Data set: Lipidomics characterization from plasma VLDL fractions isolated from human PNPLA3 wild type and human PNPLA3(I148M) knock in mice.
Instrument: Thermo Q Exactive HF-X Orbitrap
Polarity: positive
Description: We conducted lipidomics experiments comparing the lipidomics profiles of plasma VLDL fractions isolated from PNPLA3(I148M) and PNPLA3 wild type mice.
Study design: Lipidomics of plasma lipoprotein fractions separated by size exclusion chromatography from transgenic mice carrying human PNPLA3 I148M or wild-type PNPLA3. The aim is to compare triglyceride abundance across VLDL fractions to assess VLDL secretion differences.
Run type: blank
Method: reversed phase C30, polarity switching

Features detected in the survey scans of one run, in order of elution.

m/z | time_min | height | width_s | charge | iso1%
595.5238 | 18.34 | 2.3e5 | 19 | - | -
590.5303 | 18.34 | 2.2e5 | 16 | - | -
360.1802 | 18.34 | 1.9e5 | 9 | - | -
592.5879 | 18.36 | 5.6e5 | 42 | - | -
578.5499 | 18.37 | 5.4e5 | 52 | - | -
575.5514 | 18.37 | 4.0e5 | 92 | - | -
415.2113 | 18.37 | 3.0e5 | 56 | - | -
227.1002 | 18.37 | 2.9e5 | 78 | - | -
692.6153 | 18.37 | 2.6e5 | 9 | - | -
313.1619 | 18.37 | 2.5e5 | 23 | - | -
214.0497 | 18.37 | 2.4e5 | 5 | - | -
604.5466 | 18.39 | 5.3e5 | 221 | - | -
705.7237 | 18.39 | 3.5e5 | 3 | - | -
323.1453 | 18.39 | 2.4e5 | 10 | - | -
341.1931 | 18.39 | 2.3e5 | 12 | - | -
732.5473 | 18.39 | 2.1e5 | 5 | - | -
205.0748 | 18.39 | 2.0e5 | 9 | - | -
518.5129 | 18.40 | 4.5e5 | 85 | - | -
344.1760 | 18.40 | 3.8e5 | 210 | - | -
766.7180 | 18.40 | 3.2e5 | 26 | - | -
265.0033 | 18.40 | 3.1e5 | 30 | - | -
204.1173 | 18.40 | 2.7e5 | 44 | - | -
579.5736 | 18.40 | 2.7e5 | 16 | - | -
381.1492 | 18.40 | 2.5e5 | 17 | - | -
268.1759 | 18.40 | 2.4e5 | 14 | - | -
249.1705 | 18.40 | 2.3e5 | 28 | - | -
289.1621 | 18.40 | 2.2e5 | 8 | - | -
295.2126 | 18.40 | 2.0e5 | 10 | - | -
290.2337 | 18.43 | 2.3e5 | 16 | - | -
243.1564 | 18.43 | 2.3e5 | 23 | - | -
680.6726 | 18.43 | 2.2e5 | 12 | - | -
857.8775 | 18.43 | 2.1e5 | 8 | - | -
269.1606 | 18.43 | 2.1e5 | 10 | - | -
546.2856 | 18.43 | 2.0e5 | 5 | - | -
622.5988 | 18.43 | 1.9e5 | 10 | - | -
294.9386 | 18.44 | 2.1e5 | 10 | - | -
203.1390 | 18.44 | 2.0e5 | 7 | - | -
214.1298 | 18.46 | 3.1e5 | 35 | - | -
325.1981 | 18.46 | 3.0e5 | 26 | - | -
260.1352 | 18.47 | 2.8e5 | 28 | - | -
663.6686 | 18.47 | 2.5e5 | 30 | - | -
393.3329 | 18.47 | 1.9e5 | 9 | - | -
526.5017 | 18.49 | 2.6e5 | 17 | - | -
703.5404 | 18.49 | 1.9e5 | 6 | - | -
1025.9343 | 18.50 | 4.6e5 | 8 | - | -
1142.0185 | 18.50 | 4.0e5 | 8 | 1 | 98
388.2539 | 18.50 | 2.6e5 | 33 | - | -
576.5548 | 18.50 | 2.2e5 | 21 | - | -
765.7203 | 18.50 | 2.1e5 | 9 | - | -
313.1431 | 18.50 | 1.9e5 | 6 | - | -
986.9107 | 18.52 | 5.2e5 | 4 | - | -
415.3030 | 18.52 | 3.0e5 | 7 | - | -
787.7838 | 18.52 | 2.6e5 | 6 | - | -
616.6220 | 18.52 | 2.4e5 | 13 | - | -
269.1970 | 18.52 | 2.4e5 | 8 | - | -
455.3772 | 18.52 | 2.2e5 | 6 | - | -
483.2717 | 18.52 | 2.0e5 | 7 | - | -
255.0748 | 18.53 | 3.0e5 | 167 | - | -
333.1881 | 18.53 | 2.8e5 | 23 | - | -
202.1436 | 18.53 | 2.8e5 | 64 | - | -
224.8134 | 18.53 | 2.5e5 | 13 | - | -
574.5755 | 18.53 | 2.3e5 | 10 | - | -
659.5136 | 18.55 | 3.0e5 | 60 | - | -
239.0800 | 18.55 | 2.9e5 | 10 | - | -
339.0514 | 18.55 | 2.8e5 | 23 | - | -
229.1658 | 18.55 | 2.5e5 | 10 | - | -
205.0747 | 18.55 | 2.3e5 | 6 | - | -
381.1494 | 18.55 | 2.0e5 | 10 | - | -
1310.1697 | 18.56 | 4.5e5 | 4 | - | -
965.8642 | 18.56 | 3.6e5 | 5 | - | -
538.5288 | 18.56 | 3.1e5 | 16 | - | -
267.2178 | 18.57 | 3.9e5 | 186 | - | -
224.8161 | 18.57 | 2.9e5 | 37 | - | -
203.1389 | 18.57 | 2.4e5 | 8 | - | -
231.1591 | 18.57 | 2.3e5 | 25 | - | -
760.7556 | 18.59 | 3.0e5 | 30 | - | -
345.1882 | 18.60 | 2.6e5 | 8 | - | -
204.1173 | 18.60 | 2.0e5 | 3 | - | -
205.1447 | 18.63 | 4.6e5 | 277 | - | -
1072.9429 | 18.63 | 2.7e5 | 33 | - | -
717.6690 | 18.63 | 2.7e5 | 10 | - | -
235.1550 | 18.63 | 2.7e5 | 22 | - | -
212.1586 | 18.65 | 3.2e5 | 27 | - | -
213.0981 | 18.65 | 2.9e5 | 43 | - | -
605.5752 | 18.65 | 1.8e5 | 8 | - | -
336.3258 | 18.66 | 2.7e5 | 29 | - | -
201.1597 | 18.66 | 2.7e5 | 24 | - | -
681.5945 | 18.66 | 2.6e5 | 22 | - | -
268.1759 | 18.66 | 2.4e5 | 5 | - | -
481.4439 | 18.66 | 1.9e5 | 10 | - | -
235.1301 | 18.68 | 3.3e5 | 34 | - | -
814.7144 | 18.68 | 3.3e5 | 101 | - | -
325.1613 | 18.68 | 2.6e5 | 25 | - | -
265.1657 | 18.68 | 2.4e5 | 8 | - | -
406.2930 | 18.68 | 2.1e5 | 8 | - | -
376.3184 | 18.69 | 5.6e5 | 288 | - | -
577.5140 | 18.69 | 5.1e5 | 26 | - | -
995.9130 | 18.69 | 4.3e5 | 7 | 1 | 84
512.3011 | 18.69 | 2.5e5 | 15 | - | -
649.6575 | 18.69 | 2.5e5 | 14 | - | -
